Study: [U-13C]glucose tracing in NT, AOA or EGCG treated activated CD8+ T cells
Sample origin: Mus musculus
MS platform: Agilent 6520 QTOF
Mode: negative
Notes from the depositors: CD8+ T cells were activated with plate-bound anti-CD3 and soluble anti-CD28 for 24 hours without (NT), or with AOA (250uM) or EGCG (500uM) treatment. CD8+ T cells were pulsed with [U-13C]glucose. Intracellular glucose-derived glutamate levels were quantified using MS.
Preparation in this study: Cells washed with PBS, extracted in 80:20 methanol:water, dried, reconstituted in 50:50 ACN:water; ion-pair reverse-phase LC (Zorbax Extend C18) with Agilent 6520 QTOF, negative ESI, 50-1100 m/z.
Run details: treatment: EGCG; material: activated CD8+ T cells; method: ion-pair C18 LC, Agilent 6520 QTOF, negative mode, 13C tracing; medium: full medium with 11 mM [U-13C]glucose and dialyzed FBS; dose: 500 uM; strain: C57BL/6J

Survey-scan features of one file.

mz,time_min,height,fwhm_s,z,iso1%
230.956,9.34,1.7e3,18,-,-
626.263,9.37,1.4e3,4,1,42
164.942,9.41,1.8e3,1,-,-
204.967,9.42,1.4e3,15,-,-
114.989,9.45,1.2e3,20,-,-
164.941,9.53,1.6e3,1,-,-
164.938,9.56,1.8e3,10,-,-
164.943,9.62,1.4e3,2,-,-
304.914,9.70,1.4e3,27,-,-
69.068,9.71,1.1e3,4,-,-
204.965,9.72,1.2e3,13,-,-
164.937,9.73,1.6e3,3,-,-
164.943,9.75,1.9e3,2,-,-
178.978,9.76,1.4e3,15,-,-
164.938,9.82,1.7e3,3,-,-
563.919,9.84,1.3e3,19,-,-
164.942,9.86,1.5e3,3,-,-
206.973,9.89,1.3e3,3,-,-
967.005,9.90,1.4e3,6,-,-
240.910,9.90,1.2e3,6,-,-
204.966,9.90,1.2e3,10,-,-
563.915,9.91,1.2e3,1,-,-
178.977,9.92,1.4e3,9,-,-
164.941,9.93,1.7e3,4,-,-
204.965,10.01,1.2e3,2,-,-
164.943,10.02,1.6e3,3,-,-
304.914,10.02,1.4e3,3,-,-
304.912,10.05,1.1e3,3,-,-
204.965,10.23,1.3e3,11,-,-
164.941,10.23,1.5e3,10,-,-
164.935,10.27,1.6e3,3,-,-
164.939,10.34,1.5e3,2,-,-
164.943,10.35,1.4e3,4,-,-
204.965,10.36,1.5e3,15,-,-
152.978,10.39,1.7e3,54,-,-
154.973,10.46,2.9e3,107,-,-
164.941,10.47,1.3e3,2,-,-
102.954,10.54,1.2e3,18,-,-
114.988,10.66,1.1e3,3,-,-
204.968,10.66,1.1e3,5,-,-
204.965,10.68,1.2e3,10,-,-
242.943,10.71,2.5e3,17,-,-
240.910,10.75,1.3e3,22,-,-
238.860,10.75,1.2e3,4,-,-
164.938,10.76,1.8e3,13,-,-
170.870,10.77,1.1e3,13,-,-
238.862,10.78,1.7e3,6,-,-
304.914,10.80,1.7e3,14,-,-
228.961,10.84,1.1e3,6,-,-
130.965,10.84,1.1e3,12,-,-
164.945,10.92,1.9e3,6,-,-
240.908,10.95,1.3e3,2,-,-
